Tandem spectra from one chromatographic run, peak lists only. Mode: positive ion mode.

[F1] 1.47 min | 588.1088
Peak m/z,rel. int.
83.0849,13
97.0263,15
136.0590,100
152.0508,12
185.1252,8
197.9530,11
264.0439,12
303.1089,10
336.9607,8
337.2079,18
348.0775,45
349.0821,15
351.1064,7
388.0273,13
408.3413,14
428.0366,57
430.0431,10
430.9437,16
461.8823,16
464.0791,8
484.3978,13
489.9653,6
502.0318,15
511.1911,6
520.0165,6
524.0497,12
539.6387,17
542.0751,33
543.0630,14
565.2559,13
569.9431,9
588.1028,90

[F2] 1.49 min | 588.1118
Peak m/z,rel. int.
97.0258,4
136.0622,100
178.0678,9
204.0168,5
207.0204,6
214.9794,7
232.0849,10
252.0814,4
294.9919,6
314.0030,8
336.8329,4
348.0424,5
348.0741,20
376.8413,7
387.8736,3
398.9508,6
427.9493,5
428.0451,23
468.8972,4
482.9488,7
489.9364,5
490.8287,5
495.0887,6
504.4072,6
514.9565,4
521.8093,4
522.8868,3
524.0524,12
526.5168,5
531.1284,5
531.9672,4
542.0646,4
543.0567,5
544.3373,7
571.5970,4
588.1157,65

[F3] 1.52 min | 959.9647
Peak m/z,rel. int.
226.0957,10
252.0679,16
258.0292,9
265.1572,7
306.2487,7
329.9234,10
355.0716,8
385.1616,7
387.8748,5
397.4094,6
404.2166,6
419.7539,10
422.0406,5
429.0891,6
429.8678,8
463.8637,6
489.9458,6
497.3226,10
499.1376,6
567.7159,7
571.3023,6
581.9417,9
615.7695,7
637.0141,5
657.8913,6
691.9509,6
693.9077,8
708.8268,9
713.9527,6
714.9558,8
776.8865,8
828.8343,7
843.9764,6
923.0254,6
957.9839,46
959.9705,100

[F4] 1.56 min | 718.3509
Peak m/z,rel. int.
126.9416,3
129.1053,6
130.0950,3
136.0671,5
146.1315,3
155.0835,3
167.1141,3
168.0352,3
171.1052,4
187.1168,3
199.0686,6
215.1020,6
232.1103,3
241.0795,5
252.0737,19
274.1891,4
305.1590,3
376.0214,4
464.0784,15
465.0459,3
470.2322,3
483.2579,3
487.7577,3
571.6799,3
602.7987,5
603.3506,3
611.3015,3
640.0521,3
651.8175,8
652.3047,3
652.3605,3
690.0552,3
700.3953,5
701.6699,4
709.8434,3
718.3488,100

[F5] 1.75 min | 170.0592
Peak m/z,rel. int.
106.0588,4
115.0523,13
126.0391,3
130.0659,3
142.0663,12
147.0669,3
149.0027,4
170.0589,100

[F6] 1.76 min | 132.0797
Peak m/z,rel. int.
75.0230,8
86.0869,11
90.0532,15
90.9501,12
100.9454,11
104.0444,8
113.0282,9
113.9603,14
114.9471,6
115.0524,11
120.0238,10
122.0161,11
129.0169,11
132.0794,100

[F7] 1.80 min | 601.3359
Peak m/z,rel. int.
86.0963,9
129.1029,7
145.0592,10
148.0486,9
167.1074,7
183.1001,10
195.1116,24
212.1026,8
213.1222,30
214.1182,9
228.1023,7
240.0978,9
296.0954,7
310.1696,17
311.1760,9
330.1793,7
345.1841,9
361.2357,7
407.2282,56
408.2372,16
425.4384,8
436.7645,8
437.1001,7
444.8850,7
460.2201,9
469.9251,7
470.2304,8
504.2833,30
505.9726,9
532.6263,9
569.2547,7
598.2874,13
599.6108,7
599.6243,9
599.7098,7
601.3314,100

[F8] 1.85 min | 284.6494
Peak m/z,rel. int.
91.0520,13
99.0477,13
104.0159,12
104.0527,40
116.0678,47
117.0754,14
119.0497,13
129.1002,31
133.0848,17
136.0742,100
140.0826,12
155.0898,16
166.1375,11
181.0958,19
197.1305,12
201.1152,12
203.0436,19
211.1404,16
223.0750,14
238.1490,24
240.1401,13
259.1242,19
261.1493,25
270.1970,13
271.1199,65
272.1295,14
275.1507,17
281.1472,18
283.0917,13

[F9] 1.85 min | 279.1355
Peak m/z,rel. int.
84.0426,7
85.9426,10
86.0952,22
103.0782,10
120.0801,9
133.0531,9
136.0724,8
149.0214,12
149.0725,100
149.8910,7
150.0763,15
151.0824,9
156.0436,9
159.0430,13
175.1219,7
176.9964,9
190.9761,10
213.1387,10
219.0018,8
226.1105,10
226.1613,8
229.0942,12
232.0959,10
232.1400,13
233.1313,8
247.1548,11
253.1588,11
261.1228,34
262.1227,7
263.1403,8
266.0428,9
267.0814,14
268.1724,22
269.7852,11
272.0993,11
279.1338,15

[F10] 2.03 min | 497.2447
Peak m/z,rel. int.
84.0792,33
86.0964,86
102.0562,14
110.0695,14
120.0780,28
121.0822,22
129.1027,96
130.0539,15
130.1044,14
132.0756,17
136.0766,16
139.0839,21
147.0774,14
155.0821,14
183.1546,19
205.0549,14
239.1522,18
262.1588,17
301.1630,14
314.1487,17
371.1459,21
380.2075,15
390.1347,19
414.2265,17
451.5127,16
451.9545,19
453.2562,15
470.2016,15
493.2865,14
494.4989,14
495.0382,14
495.2367,34
495.5301,16
497.2516,100

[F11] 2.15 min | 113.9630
Peak m/z,rel. int.
111.0352,5
113.9635,100

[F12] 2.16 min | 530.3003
Peak m/z,rel. int.
84.0832,55
86.0947,47
116.0685,22
120.0825,100
129.1024,54
136.0780,24
146.0609,21
182.0832,25
185.1075,28
189.0700,22
211.1259,21
229.8256,23
235.1066,24
247.1420,24
285.1526,46
295.1341,24
297.1608,21
299.1679,25
305.1570,28
367.2056,22
384.2271,65
390.1997,21
406.2039,21
412.1496,21
413.2479,34
432.2554,21
445.2540,31
448.7753,23
493.1307,23
508.2748,24
524.8890,24
527.4386,24
527.7962,33
528.0414,23
528.2264,27
530.3020,69

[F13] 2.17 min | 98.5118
Peak m/z,rel. int.
77.9996,10
87.0034,100
96.0085,46

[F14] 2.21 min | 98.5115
Peak m/z,rel. int.
87.0027,100
88.9491,24
95.0062,27
96.0092,78

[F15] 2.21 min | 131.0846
Peak m/z,rel. int.
86.0957,27
91.0520,9
102.0912,33
103.0513,31
105.0358,15
110.9727,10
113.9605,28
115.0585,11
117.0609,10
122.0217,18
128.0277,15
131.0847,100

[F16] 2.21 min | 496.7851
Peak m/z,rel. int.
84.0831,34
86.0965,68
89.0620,47
120.0794,56
129.1002,100
136.0735,47
141.1039,29
155.0742,27
159.0945,40
186.1173,37
223.1102,40
245.1815,81
251.1001,27
261.1121,43
294.1691,29
327.2232,24
361.1796,24
370.0406,33
377.1826,42
381.2385,26
389.6924,27
418.2118,29
420.2352,27
432.2076,24
447.2475,71
448.2489,26
457.2565,24
467.5442,24
468.7585,24
476.7424,35
479.2768,73
490.2643,29
493.9050,27
494.3039,51
494.7315,27
495.2753,58

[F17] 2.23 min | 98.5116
Peak m/z,rel. int.
86.0017,24
87.0037,39
95.0076,19
95.9800,22
96.0084,100
97.0083,17

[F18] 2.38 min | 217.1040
Peak m/z,rel. int.
87.0291,9
95.0860,14
102.9723,14
114.1281,14
123.0337,10
128.0506,8
152.1406,9
172.1139,7
173.9793,9
174.1028,10
181.0845,16
190.0207,12
192.9720,12
193.0403,11
194.9901,9
204.0956,15
217.1035,100

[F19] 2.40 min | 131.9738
Peak m/z,rel. int.
86.0960,100
114.0903,30
116.0617,32
121.0307,38
128.0651,26
131.9718,32

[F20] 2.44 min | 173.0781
Peak m/z,rel. int.
105.0327,6
117.0712,5
131.9312,15
132.0007,6
132.8831,5
132.9544,4
133.0635,7
141.0411,9
147.0770,8
149.9394,10
150.0132,5
151.9392,4
155.1115,6
155.9625,5
167.9505,14
173.0808,100

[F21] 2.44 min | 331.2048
Peak m/z,rel. int.
86.0969,7
119.9619,7
128.9269,7
131.0830,8
136.0567,9
136.8870,6
169.0757,8
175.1526,9
203.0073,9
210.1866,10
211.1870,6
217.8561,7
228.0287,6
238.9350,8
239.1086,6
240.1758,9
243.1189,5
251.1567,11
256.9956,11
268.1660,36
268.8991,8
269.1777,7
288.1779,9
289.0308,5
289.1594,7
296.1616,8
297.2922,8
306.0320,5
306.0588,8
306.1938,7
314.1036,10
314.1883,18
329.1618,11
329.1950,7
331.2083,100

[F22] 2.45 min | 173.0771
Peak m/z,rel. int.
88.0423,6
97.9854,5
111.9839,5
116.0697,6
117.0768,6
127.1088,5
131.9285,15
132.9562,5
143.0714,6
155.9852,7
173.0782,100

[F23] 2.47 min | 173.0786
Peak m/z,rel. int.
84.9596,5
88.0751,8
120.9594,6
131.0480,8
131.9296,6
143.0827,6
149.9407,20
150.0165,6
155.9757,16
167.9475,11
170.0673,8
173.0768,100

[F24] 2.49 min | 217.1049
Peak m/z,rel. int.
98.9919,10
116.9897,6
133.9256,8
140.0003,5
173.9835,17
174.9446,14
177.0101,5
192.9793,6
194.9813,8
195.0175,6
197.9500,6
198.0166,5
217.1066,100

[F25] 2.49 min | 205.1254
Peak m/z,rel. int.
107.0661,10
113.9626,6
123.0224,5
127.0972,8
137.9867,9
143.9991,9
146.0870,14
157.8463,6
163.1083,20
164.1156,14
176.9849,10
205.1255,100

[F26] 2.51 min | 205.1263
Peak m/z,rel. int.
85.0642,6
117.0687,9
137.0230,7
145.0982,5
146.0590,10
167.0394,10
169.9928,8
183.0290,10
187.0871,15
187.1135,27
199.9940,13
202.0149,13
205.1293,100

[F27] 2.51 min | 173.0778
Peak m/z,rel. int.
85.0998,8
111.0507,10
125.1264,6
126.9692,5
128.0367,4
128.1004,8
131.9279,4
132.9616,7
135.9404,4
149.9410,15
153.9520,5
155.9721,10
156.1339,6
163.0435,7
165.9694,4
167.9509,10
173.0772,100

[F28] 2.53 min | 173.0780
Peak m/z,rel. int.
113.0258,7
118.0744,6
127.0373,7
131.9287,6
132.9577,7
149.9410,11
149.9866,7
154.0874,12
155.9698,6
158.0608,6
159.0680,8
173.0764,100

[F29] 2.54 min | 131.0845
Peak m/z,rel. int.
86.0982,21
102.0886,9
110.0255,11
112.9660,12
113.9621,19
116.0595,11
118.9666,11
119.0125,11
128.0200,10
129.0662,8
131.0849,100

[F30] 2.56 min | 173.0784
Peak m/z,rel. int.
88.0154,7
105.0301,6
115.9573,4
131.9302,19
132.0482,11
142.0727,3
142.8753,3
145.0448,9
146.9164,4
148.9777,6
149.9416,23
150.0127,7
150.9623,4
154.9654,5
155.1045,7
155.9702,6
163.9712,11
173.0760,100

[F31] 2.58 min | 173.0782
Peak m/z,rel. int.
95.0497,9
131.9247,5
132.9359,3
135.0000,7
137.0916,4
138.9820,4
149.9377,7
150.0587,6
150.9412,6
150.9702,8
151.9433,7
152.1917,6
155.0874,6
155.1090,7
155.9745,5
156.9804,6
167.9483,6
170.1641,8
173.0777,100

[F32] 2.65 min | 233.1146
Peak m/z,rel. int.
163.0932,8
168.9482,10
186.0897,8
188.0030,8
192.9517,8
197.1550,8
209.0511,4
211.1084,11
212.0863,5
225.0133,6
233.1114,100

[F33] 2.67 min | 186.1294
Peak m/z,rel. int.
84.9604,8
93.0364,12
115.0542,6
115.9557,7
116.9867,8
121.0270,7
127.0921,5
128.9486,10
144.9781,7
149.0010,11
159.0467,9
163.1153,100
173.0505,6
181.1267,34
182.1276,9
183.0267,6
186.1326,33

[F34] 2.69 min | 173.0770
Peak m/z,rel. int.
117.0713,18
127.0318,9
128.0785,5
131.9511,6
132.9574,6
142.9560,6
145.9920,5
149.9393,5
150.0126,5
154.9655,6
167.9489,6
168.9786,9
173.0774,100

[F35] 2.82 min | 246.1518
Peak m/z,rel. int.
124.0895,6
136.9327,12
142.1564,9
143.1615,7
150.0591,10
157.0972,9
177.0033,7
198.9945,9
225.0824,9
229.1161,6
246.1535,100

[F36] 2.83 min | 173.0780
Peak m/z,rel. int.
131.9382,7
132.9567,16
140.0840,8
147.9452,6
149.9370,15
149.9942,6
150.0114,11
155.1391,3
155.9677,5
167.9449,7
173.0768,100

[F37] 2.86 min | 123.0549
Peak m/z,rel. int.
122.0956,6
123.0558,100
123.0910,14
123.1143,8

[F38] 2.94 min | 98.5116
Peak m/z,rel. int.
78.0004,31
84.0015,29
86.0046,39
87.0046,100
92.9463,24
96.0089,58

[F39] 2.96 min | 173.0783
Peak m/z,rel. int.
109.0920,8
130.9613,5
131.9279,10
132.9584,3
133.9278,7
143.0753,9
145.1006,7
149.9404,11
155.9724,7
167.9467,6
173.0788,100

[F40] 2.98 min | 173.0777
Peak m/z,rel. int.
125.0285,5
129.0697,9
131.0827,7
131.9261,11
131.9516,6
132.0056,11
132.0366,8
143.9814,5
149.9356,8
155.9503,4
166.9579,4
167.9503,7
173.0777,100

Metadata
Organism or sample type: Mus musculus
Instrument: Bruker impact HD (Q-TOF)
Time: embryonic day 15.5
Dataset: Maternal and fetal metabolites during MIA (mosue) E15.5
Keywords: pregnancy, microbiome, fetomaternal, E15.5
MassIVE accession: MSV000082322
